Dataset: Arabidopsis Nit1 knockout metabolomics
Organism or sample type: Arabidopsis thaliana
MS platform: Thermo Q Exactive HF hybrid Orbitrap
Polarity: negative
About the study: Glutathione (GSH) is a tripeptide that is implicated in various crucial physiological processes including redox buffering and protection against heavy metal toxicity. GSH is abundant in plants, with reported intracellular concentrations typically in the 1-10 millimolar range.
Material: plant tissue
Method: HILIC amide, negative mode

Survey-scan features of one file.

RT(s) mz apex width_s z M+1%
499 281.088 8.7e5 3 1 16
500 261.073 3.6e5 3 - -
500 311.099 3.9e6 2 1 12
500 533.136 1.3e6 6 - -
500 502.178 1.2e6 2 1 20
500 577.163 1.1e6 5 1 28
500 663.200 6.7e5 4 1 33
500 653.216 4.4e5 2 1 25
501 160.061 1.8e6 3 1 9
501 128.034 1.5e6 3 - -
502 566.173 3.3e6 3 1 27
502 588.155 4.9e5 3 1 32
502 439.086 3.2e5 6 1 18
502 192.069 7.1e5 3 1 9
502 112.985 4.7e5 5 - -
502 355.107 2.8e5 2 - -
503 128.034 2.1e6 2 - -
503 226.039 7.5e5 3 - -
503 101.023 5.0e5 2 - -
504 359.120 3.2e6 3 1 14
504 174.040 9.1e5 3 - -
504 523.189 3.5e5 3 1 18
504 460.092 2.7e5 3 - -
504 91.002 1.7e6 2 - -
504 531.205 1.1e6 2 1 25
504 503.210 9.3e5 2 1 21
504 447.136 5.7e5 3 1 19
504 538.178 5.4e5 3 1 27
504 479.162 4.9e5 4 1 17
504 145.061 4.2e5 4 - -
504 349.091 3.6e5 3 1 15
504 505.142 3.0e5 3 1 9
504 274.066 5.4e5 3 - -
504 171.077 4.7e5 3 - -
504 257.076 3.5e5 3 - -
504 219.051 2.7e5 3 - -
505 105.018 3.3e5 4 - -
506 135.029 1.7e6 6 - -
506 146.965 7.9e5 4 - -
506 164.038 7.9e5 3 - -
506 252.084 5.4e5 4 1 10
506 217.991 3.2e5 2 - -
507 203.103 9.2e5 3 - -
507 190.071 7.3e5 3 - -
507 300.057 6.9e5 2 - -
507 374.094 2.6e5 2 - -
507 335.062 2.5e5 4 - -
507 487.179 9.0e5 2 1 17
507 117.018 6.2e5 4 - -
507 319.091 5.5e5 3 - -
507 208.058 5.0e5 2 - -
507 213.049 4.8e5 5 - -
507 587.161 4.2e5 2 - -
507 247.094 3.5e5 4 - -
507 271.057 3.0e5 3 - -
507 457.168 2.8e5 2 - -
507 233.030 2.4e5 4 - -
508 135.029 3.8e6 5 - -
508 166.043 2.5e6 3 - -
508 459.184 1.0e6 2 1 16
508 275.041 6.6e5 10 - -
508 167.044 6.5e5 3 - -
508 158.045 4.3e5 3 - -
508 204.051 4.1e5 4 - -
508 659.268 3.2e5 2 - -
508 85.028 2.6e5 3 - -
508 89.023 2.0e6 5 - -
508 71.012 1.9e6 2 - -
508 242.080 1.9e6 4 - -
508 61.260 1.5e6 2 - -
508 163.060 1.2e6 4 - -
508 61.261 8.4e5 2 - -
508 72.992 7.7e5 4 - -
508 173.008 7.2e5 3 - -
508 78.958 5.9e5 2 - -
508 502.146 4.6e5 2 - -
508 152.995 4.3e5 2 - -
508 175.060 3.9e5 4 - -
508 182.986 2.7e5 3 - -
509 101.071 1.9e6 3 - -
509 147.218 1.0e6 3 - -
509 142.950 9.8e5 3 - -
509 145.542 5.8e5 4 - -
509 194.049 4.3e5 3 - -
509 109.040 2.8e6 3 - -
509 230.013 1.6e6 2 - -
509 99.055 4.1e5 2 - -
509 134.019 2.7e5 4 - -
509 125.035 1.7e6 3 - -
509 329.087 5.8e5 4 - -
509 149.086 5.4e5 3 - -
510 98.023 1.8e6 3 - -
510 84.044 8.7e5 3 - -
510 116.034 3.1e6 3 - -
511 381.079 3.4e6 2 - -
511 84.269 1.7e6 2 - -
511 84.271 7.9e5 2 - -
511 436.086 6.0e5 3 - -
511 366.090 3.0e6 3 - -
511 187.072 2.9e6 3 1 9
511 432.150 1.5e6 3 - -
511 232.979 7.6e5 2 - -
511 227.023 4.8e5 3 - -
511 608.205 4.1e5 3 - -
512 115.014 2.6e6 1 - -
512 91.002 1.6e6 8 - -
512 231.062 5.7e5 2 - -
512 489.169 3.3e5 3 - -
512 158.020 2.0e6 3 - -
512 421.098 1.4e6 3 - -
512 187.941 1.4e6 6 - -
512 233.030 5.8e5 4 - -
512 241.046 5.6e5 6 - -
512 389.058 5.5e5 4 - -
512 225.004 4.4e5 5 - -
512 145.013 2.8e5 3 - -
512 119.034 2.7e5 2 - -
512 74.023 4.0e6 2 - -
512 235.046 3.4e6 4 1 11
512 221.030 3.2e6 4 1 8
512 373.084 2.5e6 4 1 7
512 129.018 1.9e6 5 1 5
512 176.043 1.7e6 3 - -
512 275.041 1.6e6 5 - -
512 341.095 1.4e6 3 - -
512 385.122 1.3e6 3 - -
512 291.070 1.2e6 2 - -
512 202.035 1.1e6 5 - -
512 87.775 1.1e6 3 - -
512 87.007 1.0e6 15 - -
512 367.074 8.3e5 3 - -
512 209.030 8.1e5 4 - -
512 353.036 7.9e5 4 - -
512 274.973 7.5e5 3 - -
512 178.043 7.3e5 5 1 12
512 103.002 5.7e5 4 - -
512 87.777 5.4e5 2 - -
512 75.007 4.9e5 3 - -
512 410.080 4.8e5 3 - -
512 355.111 4.7e5 3 - -
512 549.139 3.9e5 3 - -
512 291.036 3.9e5 3 - -
512 273.025 3.7e5 5 - -
512 307.041 3.6e5 8 - -
512 411.101 3.6e5 4 - -
512 309.069 3.4e5 3 - -
512 335.026 3.3e5 4 - -
512 214.986 3.2e5 2 - -
512 118.997 3.2e5 3 - -
512 90.031 2.9e5 2 - -
512 371.106 2.6e5 1 - -
512 343.995 2.5e5 3 - -
513 234.025 2.7e6 6 1 9
513 105.031 3.4e5 3 - -
513 383.106 3.3e5 3 - -
513 148.032 3.1e5 7 - -
513 74.023 3.6e6 3 - -
513 132.984 5.8e5 10 - -
513 168.990 3.2e5 4 - -
514 238.043 1.4e6 4 - -
514 319.031 5.3e5 6 - -
514 271.057 5.3e5 6 - -
514 197.989 5.1e5 2 - -
514 223.028 5.1e5 5 - -
514 222.070 3.3e5 5 - -
514 345.046 2.8e5 3 - -
514 91.002 1.6e6 3 - -
514 265.057 1.2e6 5 1 12
514 306.049 9.4e5 6 1 18
514 163.024 8.5e5 12 - -
514 192.022 7.1e5 6 1 22
514 133.008 6.8e5 4 - -
514 204.051 4.7e5 4 - -
514 217.083 4.4e5 3 - -
514 455.098 3.9e5 3 - -
514 390.098 3.3e5 2 - -
514 165.078 2.8e5 3 - -
514 520.165 2.7e5 2 - -
514 203.019 2.4e5 2 - -
515 260.025 5.8e5 2 - -
515 332.084 5.8e5 2 - -
515 216.023 3.6e5 3 - -
515 437.117 2.9e5 2 - -
515 233.078 2.8e5 4 - -
515 445.143 2.6e5 3 - -
516 133.008 8.4e5 2 - -
516 254.982 6.5e5 3 - -
516 271.974 2.9e5 4 - -
516 329.083 8.3e5 3 - -
516 133.008 8.1e5 15 - -
516 401.141 6.7e5 3 - -
516 72.992 6.3e5 4 - -
516 96.968 6.2e5 5 - -
516 517.164 4.6e5 5 - -
516 129.233 3.2e5 2 - -
517 135.029 3.5e6 8 - -
517 111.019 1.8e6 2 - -
517 70.028 1.3e6 3 - -
517 148.060 1.2e6 3 - -
517 301.056 1.0e6 3 - -
517 87.055 3.9e5 2 - -
517 248.023 3.8e5 3 - -
517 96.008 3.8e5 3 - -
517 199.033 3.7e5 3 - -
517 86.023 3.4e5 2 - -
517 197.055 3.0e5 4 - -
517 415.085 2.9e5 3 - -
517 285.082 4.0e6 3 1 9
517 186.051 1.7e6 3 - -
517 88.987 8.8e5 4 - -
517 100.932 8.1e5 6 - -
517 71.024 7.3e5 2 - -
517 131.458 7.2e5 2 - -
517 129.231 7.1e5 2 - -
517 132.896 6.9e5 3 - -
517 130.633 6.9e5 2 - -
517 269.026 6.2e5 4 - -
517 229.023 3.2e5 2 - -
517 143.045 3.1e5 3 - -
517 63.991 3.1e5 2 - -
517 133.024 2.8e5 3 - -
518 473.163 1.9e6 3 1 14
518 404.105 3.2e5 2 - -
518 300.081 1.5e6 1 - -
518 150.022 1.5e6 2 - -
518 182.996 1.5e6 7 - -
518 196.054 1.2e6 11 - -
518 108.011 1.2e6 3 - -
518 194.012 1.0e6 2 - -
518 161.056 1.0e6 2 - -
518 194.049 6.4e5 7 - -
518 174.040 6.3e5 2 - -
518 224.056 6.0e5 5 - -
518 228.051 5.8e5 3 - -
518 277.104 5.3e5 3 - -
518 306.077 5.2e5 2 - -
518 241.047 4.6e5 9 - -
518 111.008 3.9e5 6 - -
518 497.121 3.7e5 2 - -
518 130.047 3.2e5 3 - -
519 287.034 2.8e6 2 1 10
519 129.018 2.0e6 8 1 6
519 488.162 1.9e6 3 1 18
519 215.032 1.2e6 5 - -
519 283.049 9.7e5 6 - -
519 209.012 8.9e5 11 - -
519 105.074 8.6e5 2 - -
519 175.024 6.6e5 15 - -
519 237.019 5.8e5 4 - -
519 232.931 4.1e5 5 - -
519 261.073 3.9e5 5 - -
519 222.070 3.0e5 6 - -
519 255.054 2.9e5 8 - -
519 151.076 9.5e5 2 - -
519 148.057 8.4e5 3 - -
519 146.530 7.1e5 3 - -
520 147.042 2.5e6 3 - -
520 145.561 1.4e6 2 - -
520 148.225 7.7e5 3 - -
520 143.912 7.6e5 3 - -
520 183.970 4.0e5 4 - -
520 244.023 4.0e5 2 - -
520 598.095 4.0e5 3 - -
520 337.063 8.0e5 4 - -
520 320.099 6.5e5 2 - -
520 319.031 5.3e5 6 - -
520 223.028 5.1e5 6 - -
520 383.115 3.6e5 2 - -
520 173.056 2.4e6 3 - -
520 331.055 1.4e6 4 - -
520 286.050 7.7e5 2 - -
520 353.037 6.6e5 4 - -
520 301.020 6.2e5 6 - -
521 180.980 2.2e6 3 - -
521 316.068 1.1e6 2 - -
521 325.114 4.8e5 8 - -
521 245.971 4.8e5 4 - -
521 204.051 4.4e5 3 - -
521 271.057 4.3e5 4 - -
521 311.099 4.2e5 3 - -
521 114.055 3.4e5 3 - -
521 221.066 4.0e6 13 - -
521 306.049 6.8e5 8 - -
521 96.044 5.0e5 4 - -
521 99.008 4.9e5 3 - -
521 218.067 3.8e5 4 - -
521 85.028 3.4e5 5 - -
521 219.051 2.8e5 12 - -
521 116.034 2.7e5 6 - -
521 198.051 2.4e5 3 - -
522 321.142 1.1e6 3 - -
522 217.083 3.2e5 2 - -
523 115.002 4.1e6 6 - -
523 134.016 2.7e6 6 - -
523 343.124 7.8e5 3 - -
523 371.166 7.2e5 3 - -
523 133.008 4.4e5 8 - -
523 219.098 3.4e5 3 - -
523 272.066 3.0e5 3 - -
523 157.061 2.7e5 2 - -
523 175.085 2.5e5 3 - -
523 237.084 2.3e6 3 1 8
523 193.035 2.0e6 6 1 6
523 248.078 1.0e6 3 1 13
523 242.052 8.9e5 4 - -
523 208.054 8.2e5 8 1 10
523 259.066 8.1e5 3 - -
523 278.052 7.5e5 3 - -
523 516.205 6.8e5 3 1 23
523 280.104 4.2e5 4 - -
523 232.046 2.9e5 6 - -
523 161.008 2.9e5 4 - -
524 161.045 4.8e5 23 - -
524 231.023 4.4e5 7 - -
524 133.008 3.2e5 4 - -
524 389.145 4.3e5 3 - -
524 88.987 2.6e5 2 - -
525 556.165 7.5e5 3 1 22
525 299.026 5.4e5 3 - -
525 477.113 4.4e5 3 1 24
525 429.105 3.1e5 2 - -
527 112.984 5.2e5 7 - -
527 254.015 2.8e5 7 - -
528 101.023 1.4e6 7 1 6
528 219.098 7.5e5 3 1 9
528 134.017 5.2e5 2 - -
528 319.115 3.2e5 2 - -
529 404.105 3.9e6 6 1 17
529 193.035 2.6e6 4 1 6
529 89.023 2.2e6 2 1 3
529 129.018 1.7e6 5 1 5
529 267.072 1.4e6 2 1 11
529 113.034 1.2e6 3 - -
529 119.034 8.6e5 3 - -
529 341.109 8.2e5 3 1 15
529 118.050 6.7e5 5 - -
529 435.136 6.4e5 3 1 14
529 401.142 6.1e5 2 - -
529 113.023 4.9e5 4 - -
529 305.065 4.2e5 2 - -
529 251.077 4.0e5 2 - -
529 328.059 3.1e5 2 - -
529 473.163 2.8e5 4 - -
529 403.110 2.7e5 3 - -
529 377.086 2.6e5 5 - -
529 163.060 3.8e6 6 1 5
529 104.034 2.9e6 2 1 3
529 387.115 2.8e6 5 1 14
529 128.034 2.2e6 15 - -
529 115.002 1.4e6 5 - -
529 158.045 1.2e6 5 1 5
529 133.049 9.0e5 4 - -
529 75.007 4.7e5 5 - -
529 278.088 2.5e5 5 - -
529 101.023 1.0e6 14 - -
529 213.078 4.8e5 12 - -
530 255.106 3.7e6 7 1 5
530 171.006 2.5e6 3 - -
530 104.034 2.2e6 5 - -
530 239.077 1.7e6 11 1 9
530 224.077 1.3e6 3 - -
530 89.023 1.1e6 3 - -
530 188.056 1.1e6 6 - -
530 112.984 9.0e5 5 - -
530 167.044 8.8e5 6 - -
530 105.018 7.8e5 5 - -
530 100.039 6.7e5 3 - -
530 238.065 5.9e5 6 - -
530 160.061 4.7e5 3 - -
530 154.998 3.0e5 7 - -
530 223.046 2.6e5 6 - -
531 165.000 5.8e5 6 - -
531 201.135 1.7e6 3 1 10
531 224.068 4.4e5 4 - -
531 216.023 2.8e5 8 - -
532 358.158 4.8e5 7 1 12
533 228.036 6.7e5 7 - -
533 291.047 6.1e5 4 1 12
533 212.041 4.9e5 5 - -
533 346.056 2.5e6 4 1 10
533 243.018 1.6e6 6 1 6
534 146.965 2.5e6 6 - -
534 217.991 8.7e5 6 1 7
534 250.018 8.2e5 5 1 9
534 280.029 2.7e5 4 1 8
534 317.055 3.1e6 3 1 10
534 254.015 3.5e5 3 - -
535 406.120 2.1e6 3 1 13
535 164.056 6.3e5 3 - -
535 133.017 3.4e5 8 - -
535 167.996 2.5e5 3 - -
535 299.100 1.2e6 3 1 13
535 343.125 5.1e5 3 1 12
535 389.130 3.0e5 3 - -
536 112.984 4.4e5 16 - -
536 115.002 2.0e6 8 - -
536 134.016 1.5e6 7 - -
536 217.083 1.3e6 2 1 10
537 469.089 7.6e5 3 1 19
537 78.958 4.0e5 1 - -
